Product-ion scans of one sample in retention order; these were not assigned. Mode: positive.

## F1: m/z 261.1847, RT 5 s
116.054 <8> 149.025 <25> 172.943 <6> 205.125 <9> 239.810 <4> 261.185 <100>

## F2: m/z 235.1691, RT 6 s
88.023 <5> 93.925 <4> 101.951 <3> 179.109 <27> 235.173 <100>

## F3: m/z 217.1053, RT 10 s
84.961 <8> 95.051 <6> 131.976 <5> 141.002 <6> 155.977 <6> 172.944 <8> 172.956 <14> 173.083 <5>
190.956 <13> 193.948 <4> 194.943 <62> 195.945 <7> 212.957 <6> 217.105 <100>

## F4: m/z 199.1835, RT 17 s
83.087 <11> 100.076 <15> 128.953 <35> 135.947 <17> 146.962 <38> 153.958 <13> 155.977 <12> 158.963 <12>
176.982 <34> 177.956 <16> 194.943 <100> 194.991 <10> 195.943 <14> 199.181 <23>

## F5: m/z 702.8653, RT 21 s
90.977 <40> 158.964 <43> 226.951 <100> 294.944 <8> 362.926 <18> 430.922 <7>

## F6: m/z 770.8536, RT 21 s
90.977 <34> 124.976 <5> 158.966 <51> 194.012 <5> 226.955 <100> 244.025 <5> 362.932 <18> 430.918 <6>
500.082 <6> 741.108 <5>

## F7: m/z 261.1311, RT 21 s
80.949 <6> 84.961 <7> 88.979 <2> 90.978 <7> 132.988 <2> 135.005 <9> 142.940 <2> 154.088 <2>
164.923 <7> 171.115 <2> 203.073 <2> 248.971 <9> 261.131 <100>

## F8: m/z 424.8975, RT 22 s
90.978 <95> 164.923 <23> 220.935 <100> 288.922 <58>

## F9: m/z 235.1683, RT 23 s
90.978 <25> 113.964 <100> 131.976 <71> 177.056 <10> 179.109 <25> 183.915 <16> 192.967 <18> 201.926 <20>
203.941 <12> 206.980 <32> 211.936 <19> 213.923 <76> 222.978 <16> 231.936 <13>

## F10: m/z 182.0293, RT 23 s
90.948 <6> 113.964 <59> 116.966 <15> 130.982 <16> 131.974 <32> 141.959 <12> 144.997 <12> 156.997 <6>
158.017 <4> 159.013 <100> 159.969 <17> 160.014 <11> 161.009 <5>

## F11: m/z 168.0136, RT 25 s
84.960 <6> 111.044 <3> 116.966 <14> 119.951 <4> 130.982 <47> 131.984 <4> 144.001 <4> 144.997 <100>
146.000 <11> 146.995 <10> 163.979 <5>

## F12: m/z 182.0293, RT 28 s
90.948 <8> 113.964 <75> 116.966 <15> 130.982 <18> 131.974 <39> 141.959 <14> 144.997 <13> 155.974 <4>
156.997 <7> 158.017 <4> 159.013 <100> 159.969 <24> 160.013 <11> 161.009 <6>

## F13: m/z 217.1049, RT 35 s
84.961 <5> 111.045 <3> 128.952 <3> 141.002 <2> 146.963 <3> 155.072 <5> 172.943 <3> 172.956 <2>
173.082 <3> 190.956 <10> 194.943 <32> 195.945 <5> 212.955 <5> 217.105 <100>

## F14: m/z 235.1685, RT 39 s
84.961 <5> 99.988 <13> 113.965 <13> 169.935 <9> 177.056 <4> 179.109 <11> 183.912 <20> 201.926 <21>
203.942 <14> 206.981 <4> 213.922 <100> 219.936 <13> 229.930 <4> 231.937 <15>

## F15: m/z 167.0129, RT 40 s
84.960 <60> 102.971 <18> 105.035 <4> 105.965 <4> 107.087 <4> 116.966 <24> 120.981 <11> 129.987 <4>
130.982 <43> 139.982 <14> 144.002 <7> 144.963 <5> 144.997 <100> 146.000 <5>

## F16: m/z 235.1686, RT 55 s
99.989 <9> 113.965 <8> 117.999 <12> 169.936 <8> 177.055 <6> 179.109 <11> 183.915 <22> 185.930 <7>
201.926 <25> 203.938 <20> 213.922 <100> 219.937 <13> 231.933 <18> 235.169 <68>

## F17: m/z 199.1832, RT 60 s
81.071 <15> 83.087 <18> 100.076 <45> 125.003 <28> 128.951 <84> 135.945 <31> 146.963 <64> 153.958 <19>
155.975 <21> 158.963 <28> 176.982 <54> 177.956 <22> 194.944 <100> 199.181 <54>

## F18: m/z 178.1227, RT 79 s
88.023 <4> 91.056 <12> 119.049 <46> 120.054 <4> 121.066 <3> 132.960 <2> 150.952 <2> 154.944 <3>
155.975 <12> 156.976 <2> 162.057 <3> 172.953 <11> 174.985 <39> 178.125 <100>

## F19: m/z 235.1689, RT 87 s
84.961 <13> 99.988 <20> 113.965 <11> 117.999 <23> 169.934 <8> 177.057 <16> 179.109 <16> 183.912 <23>
201.926 <28> 203.938 <22> 206.982 <13> 213.923 <100> 219.936 <6> 231.937 <24>

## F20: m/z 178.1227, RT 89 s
88.023 <3> 91.056 <13> 119.049 <44> 120.046 <1> 120.054 <5> 121.066 <3> 154.944 <3> 155.975 <9>
162.057 <3> 172.953 <10> 174.985 <34> 178.125 <100>

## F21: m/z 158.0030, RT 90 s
78.998 <6> 88.969 <8> 90.948 <10> 97.008 <37> 106.992 <35> 107.951 <7> 113.964 <13> 125.003 <100>
125.961 <12> 128.951 <41> 131.974 <7> 135.945 <22> 146.961 <36> 153.956 <19>

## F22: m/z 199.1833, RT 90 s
83.087 <16> 88.970 <16> 100.077 <39> 125.003 <42> 128.951 <100> 135.945 <31> 146.963 <81> 153.956 <23>
155.977 <22> 158.964 <36> 176.982 <54> 177.956 <22> 194.943 <95> 199.181 <66>

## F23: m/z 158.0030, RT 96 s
78.998 <6> 88.969 <7> 90.948 <10> 97.008 <36> 106.992 <35> 107.951 <6> 113.964 <11> 125.003 <100>
125.961 <10> 128.951 <37> 131.974 <7> 135.945 <20> 146.961 <35> 153.956 <18>

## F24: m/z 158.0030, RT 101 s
78.998 <7> 88.969 <7> 90.948 <9> 97.008 <37> 106.992 <36> 107.951 <6> 113.964 <10> 125.003 <100>
125.961 <10> 128.951 <33> 131.974 <6> 135.945 <19> 146.961 <31> 153.956 <17>

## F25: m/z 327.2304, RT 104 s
127.034 <4> 136.180 <4> 201.149 <4> 304.900 <5> 327.229 <100>

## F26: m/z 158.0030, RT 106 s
78.998 <6> 88.969 <7> 90.948 <9> 97.008 <35> 106.992 <37> 107.951 <6> 113.964 <9> 125.003 <100>
125.961 <9> 128.951 <34> 131.974 <5> 135.945 <18> 146.961 <31> 153.956 <18>

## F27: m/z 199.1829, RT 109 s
88.969 <21> 100.077 <38> 106.993 <17> 125.003 <47> 128.951 <100> 135.946 <41> 146.961 <73> 153.958 <28>
155.975 <25> 158.005 <19> 158.961 <35> 176.983 <37> 194.944 <96> 199.181 <59>

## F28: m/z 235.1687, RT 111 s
84.961 <6> 99.987 <22> 117.999 <24> 136.009 <5> 177.057 <13> 179.109 <18> 183.912 <24> 188.970 <7>
201.926 <21> 203.941 <18> 206.982 <12> 213.923 <100> 219.936 <16> 231.937 <14>

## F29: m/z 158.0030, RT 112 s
78.998 <7> 88.969 <7> 90.948 <8> 97.008 <36> 106.992 <35> 107.951 <5> 113.964 <8> 125.003 <100>
125.961 <10> 128.951 <33> 131.974 <5> 135.945 <17> 146.961 <30> 153.956 <16>

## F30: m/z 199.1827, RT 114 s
100.077 <35> 106.993 <16> 125.003 <54> 128.952 <100> 135.945 <35> 146.961 <77> 153.958 <25> 155.977 <18>
158.003 <26> 158.963 <20> 176.016 <20> 176.983 <36> 194.947 <84> 199.181 <55>

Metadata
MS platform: Q Exactive
Preparation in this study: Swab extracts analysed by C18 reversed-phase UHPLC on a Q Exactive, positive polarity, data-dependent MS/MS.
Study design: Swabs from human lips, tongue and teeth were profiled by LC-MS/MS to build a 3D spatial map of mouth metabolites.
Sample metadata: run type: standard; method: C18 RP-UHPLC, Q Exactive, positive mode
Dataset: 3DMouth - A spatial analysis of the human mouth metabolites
